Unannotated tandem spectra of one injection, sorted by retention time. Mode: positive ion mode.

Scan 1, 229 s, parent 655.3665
strong (>30%): 652.3576 652.8606 655.3665
medium (5-30%): 133.0889 653.3601
weak (<5%): 89.0611 177.1167 217.1100 261.1369 305.1641 311.0888 337.1136 338.1150 349.1891 393.2184 413.1326 437.2453 438.2493 447.1062 481.2729 525.3009 630.3443 630.8459 653.8621

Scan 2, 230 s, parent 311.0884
strong (>30%): 108.0466 156.0152 156.0806
medium (5-30%): 92.0513 154.0649 155.0725 157.0833 173.0623 218.0289 245.1091 311.0884
weak (<5%): 93.0560 109.0498 110.0619 125.0606 127.0531 141.0567 157.0185 230.0848

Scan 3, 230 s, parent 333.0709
strong (>30%): 105.0356 149.0632 209.0739 257.1349 333.0710
medium (5-30%): 137.0631 150.0668 151.0796 173.0530 181.0551 191.0650 211.0760 215.0787 229.1406 233.0869 235.0972 243.1189 247.0919 251.0956 285.1318 331.1603 331.2142
weak (<5%): 167.0759 197.0164 215.0261 258.1402 290.2176 303.1425

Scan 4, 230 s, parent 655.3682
strong (>30%): 652.3586 655.3675
medium (5-30%): 652.8612 653.3618
weak (<5%): 89.0614 133.0886 177.1174 217.1116 261.1369 305.1645 337.1131 338.1165 349.1924 393.2181 437.2458 481.2733 525.2994 569.3268 630.3455 653.8635

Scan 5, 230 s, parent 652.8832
strong (>30%): 89.0618 133.0888 337.1132 437.2457 481.2735
medium (5-30%): 87.0456 111.0466 137.0630 155.0745 177.1173 217.1105 239.1552 243.1285 261.1370 287.1572 305.1643 311.0875 331.1815 335.1898 338.1155 349.1913 393.2178 438.2507 482.2768 525.2993 526.3003 630.3461 651.3643

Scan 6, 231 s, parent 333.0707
strong (>30%): 105.0353 149.0625 333.0716
medium (5-30%): 107.0514 150.0658 151.0403 173.0538 181.0545 191.0641 197.0160 209.0747 210.1176 211.0694 215.0860 225.0497 228.0937 229.1028 229.1384 243.1186 257.1349 267.1642 285.1313 331.1608
weak (<5%): 95.0486 123.0501 137.0996 233.0877 251.1027

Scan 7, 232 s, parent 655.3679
strong (>30%): 652.3579 655.3669
medium (5-30%): 133.0891 652.8605 653.3618
weak (<5%): 87.0463 89.0615 111.0457 137.0626 155.0734 177.1158 217.1093 243.1289 261.1370 305.1637 311.0877 335.1883 337.1137 338.1165 341.1541 349.1926 393.2197 437.2464 481.2738 525.2991 569.3251 630.3455 653.8638

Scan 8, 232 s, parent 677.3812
strong (>30%): 674.3713 677.3812
medium (5-30%): 674.8741 675.3762
weak (<5%): 87.0462 89.0619 133.0890 177.1168 217.1114 261.1364 287.1557 305.1651 333.0709 335.1888 337.1127 349.1912 351.2224 365.1446 365.2043 393.2200 437.2471 438.2495 481.2734 482.2762 525.2999 569.3273 652.3580 675.8746

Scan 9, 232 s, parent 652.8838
strong (>30%): 133.0891 337.1129
medium (5-30%): 87.0458 89.0618 137.0630 155.0743 177.1165 217.1107 287.1549 305.1636 333.0715 335.1903 338.1166 341.1595 349.1905 351.1873 351.2226 393.2184 437.2460 481.2731 525.2993 569.3293 651.3621
weak (<5%): 113.0627 134.0937 261.1392 311.0890 339.1174

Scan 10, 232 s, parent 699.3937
strong (>30%): 696.3847 699.3949
medium (5-30%): 133.0884 696.8886 697.3892
weak (<5%): 89.0617 137.0630 177.1157 217.1102 261.1368 305.1624 331.1785 335.1908 349.1907 351.1871 383.1816 393.2172 394.2171 437.2453 438.2491 481.2716 482.2789 525.2989 526.3017 569.3268 613.3510 674.3727 697.8876

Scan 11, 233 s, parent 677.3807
strong (>30%): 674.3727 677.3807
medium (5-30%): 133.0882 437.2446 481.2716 674.8729 675.3751
weak (<5%): 87.0457 89.0613 177.1166 217.1081 261.1372 287.1553 305.1640 335.1893 337.1138 349.1903 351.1927 351.2214 365.1458 365.2039 393.2176 438.2486 482.2739 525.2994 569.3293 652.3595 675.8759

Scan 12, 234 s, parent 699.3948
strong (>30%): 696.3847 699.3939
medium (5-30%): 133.0884 696.8857 697.3879
weak (<5%): 87.0457 89.0609 155.0736 177.1166 217.1089 243.1260 261.1371 287.1536 305.1637 331.1834 349.1909 393.2180 437.2456 481.2723 482.2740 525.2991 526.3043 569.3248 674.3718 697.8896

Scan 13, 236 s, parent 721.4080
strong (>30%): 721.4079
medium (5-30%): 133.0892 481.2734 718.3992 718.9014 719.4030
weak (<5%): 87.0460 89.0614 155.0744 177.1165 181.0534 217.1108 243.1268 261.1353 305.1634 331.1834 349.1924 393.2182 437.2457 438.2484 472.2186 482.2741 525.2999 526.3051 569.3235 613.3531 697.3895 719.9028

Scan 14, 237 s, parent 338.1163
strong (>30%): 121.0671 159.1203 215.0280 241.0828 255.0567 259.0897 277.1035 305.0704 319.2430 320.2318 321.2335 323.0851 336.1921 338.1158
medium (5-30%): 95.0507 107.0865 109.0680 109.1041 131.0901 166.0924 195.1153 229.0793 249.0677 253.0791 261.1061 275.0624 303.2469 335.1904

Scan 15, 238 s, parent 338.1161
strong (>30%): 247.0965 259.0953 323.0808 336.1639 336.1951 338.1178
medium (5-30%): 84.9612 105.0362 121.0684 123.0479 131.0868 149.1025 150.0573 153.0230 193.0513 211.0716 241.0815 261.1087 265.0998 269.0763 275.0667 277.0916 287.0957 305.0684 311.1276 319.2453 335.1763 336.2523

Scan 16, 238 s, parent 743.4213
strong (>30%): 743.4223
medium (5-30%): 133.0891 481.2733 740.4135 740.9148 741.4152
weak (<5%): 87.0446 89.0616 131.0735 177.1159 217.1101 243.1266 261.1381 287.1557 305.1658 331.1833 349.1902 357.1700 375.1798 393.2190 437.2473 438.2515 482.2803 525.2993 526.3060 569.3289 613.3516 741.9155

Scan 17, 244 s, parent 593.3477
strong (>30%): 343.1742 344.1809
medium (5-30%): 345.1847 466.2455 467.2522 468.2610 469.2675 470.2735 591.3325 593.3480
weak (<5%): 346.1871

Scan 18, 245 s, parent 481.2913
strong (>30%): 145.1051 159.1214 161.1370 171.1216 173.1356 187.1526 233.1598 243.1452 245.1604 273.1926 303.1664 309.1919 315.2402 323.2097 325.2242 327.2031 339.2421 345.2144 351.2046 357.2503 367.2367 369.2159 375.2617 385.2472 403.2592 445.2702 479.2750
medium (5-30%): 387.2277

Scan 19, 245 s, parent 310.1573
strong (>30%): 292.2358
medium (5-30%): 192.1435 264.2375 293.2361 308.2338
weak (<5%): 80.0520 93.0735 95.0879 105.0707 109.0658 119.0871 120.0856 121.1042 123.0828 131.0885 133.1056 145.1063 157.1062 159.1224 165.0688 171.1205 173.1349 194.1569 210.1558 217.0796 264.2020 274.2218 308.1675

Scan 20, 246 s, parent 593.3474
strong (>30%): 343.1742 344.1806
medium (5-30%): 345.1871 466.2457 467.2516 468.2605 469.2672 470.2763 471.2798 591.3323 593.3472
weak (<5%): 346.1907

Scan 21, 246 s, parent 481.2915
strong (>30%): 145.1054 159.1210 161.1366 171.1220 173.1368 187.1538 197.1373 233.1593 243.1430 245.1600 273.1916 297.2301 303.1671 309.1930 315.2404 316.2432 323.2092 327.2040 339.2404 345.2159 369.2151 375.2622 385.2465 403.2595 479.2736
medium (5-30%): 227.1485 351.2038 367.2358

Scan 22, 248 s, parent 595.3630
strong (>30%): 344.1801 345.1888 470.2765 471.2799 595.3630
medium (5-30%): 343.1740 346.1925 468.2611 469.2670 593.3475
weak (<5%): 126.0941 166.0905 180.1065 472.2824 592.3348

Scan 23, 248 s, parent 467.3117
strong (>30%): 123.1193 145.1051 157.1065 159.1211 161.1365 171.1208 173.1370 187.1532 197.1380 199.1169 233.1590 243.1438 301.2593 303.1674 313.2259 361.2844 371.2679 464.3083 465.2573 465.2881
medium (5-30%): 107.0879 113.0990 133.1035 185.1385 343.2737 355.2357 373.2470 464.2832

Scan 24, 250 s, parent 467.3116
strong (>30%): 119.0880 121.1048 123.1191 133.1045 145.1053 159.1212 161.1374 171.1208 173.1363 185.1379 187.1529 199.1167 201.1705 213.1688 233.1597 243.1445 301.2589 303.1682 313.2261 343.2731 345.1555 361.2818 371.2678 373.2465 464.3133 465.2582 465.2961 467.3154

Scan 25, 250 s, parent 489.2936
strong (>30%): 489.2945
medium (5-30%): 168.1064 396.3319 414.3454
weak (<5%): 137.0630 155.1091 165.0585 233.0829 247.0912 249.1513 263.0858 267.1679 293.1952 301.1049 317.1338 319.1145 320.0937 335.1494 401.2747 471.2845 473.2693 474.3161 481.2582 486.2285 486.2973 486.3313 487.2668 487.3272

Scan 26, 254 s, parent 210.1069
strong (>30%): 105.0368 174.9883
medium (5-30%): 77.0376 79.0565 84.9628 93.0717 95.0507 105.0744 106.0396 109.1039 115.0107 124.1049 133.0199 137.1098 138.9685 149.0658 150.0675 151.0336 156.9787 167.0787 183.0782 184.9717 193.0031 201.0842 203.0984
weak (<5%): 129.0251 177.0496 193.1355

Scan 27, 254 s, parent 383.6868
strong (>30%): 374.6812 381.2852 383.6871
medium (5-30%): 107.0524 136.0789 263.2188 281.2292 298.1418 304.1395 313.1482 326.1721 360.6837 361.1786 363.2736 368.6815 369.1832 369.6893 370.1906 375.1838 381.1972 381.2360
weak (<5%): 239.1152 247.0944 257.1072 318.1399 354.6842 364.2800 375.6830

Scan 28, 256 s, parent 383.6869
strong (>30%): 374.6813 381.2845 383.6873
medium (5-30%): 107.0517 136.0792 263.2194 281.2309 304.1401 313.1454 326.1709 360.6837 361.1827 363.2737 368.6814 369.1834 369.6882 375.1821 381.2025 381.2381
weak (<5%): 226.1057 298.1443 318.1407 326.6731 346.1715 354.6849 364.2780 370.1891 375.6837

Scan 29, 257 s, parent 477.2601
strong (>30%): 321.1921 339.2026 353.2220 363.2028 381.2151 383.6859 384.1875 399.2275 475.2428 475.2845 475.3356 477.2565
medium (5-30%): 95.0513 137.0621 145.1056 157.1051 159.0848 185.1019 211.1179 218.1617 225.1345 227.1492 233.0831 243.1419 265.1629 267.1658 335.2083 337.1857

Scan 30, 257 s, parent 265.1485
strong (>30%): 207.1908 249.1542 261.1065
medium (5-30%): 105.0716 109.0683 117.0739 120.0831 131.0915 143.0918 144.9972 145.1056 147.0879 157.1053 164.0805 177.0475 189.0464 197.0162 203.0626 215.0305 217.0766 219.0585 221.2045 225.0506 249.2035 259.0941

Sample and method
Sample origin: Homo sapiens
Instrument: impact
Sample: method: C18 reverse phase, positive ESI, Bruker Maxis Impact; material: feces; extract: methanol-water (1:1); clinical group: type 1 diabetes
Title: SEED Grants - - Fecal
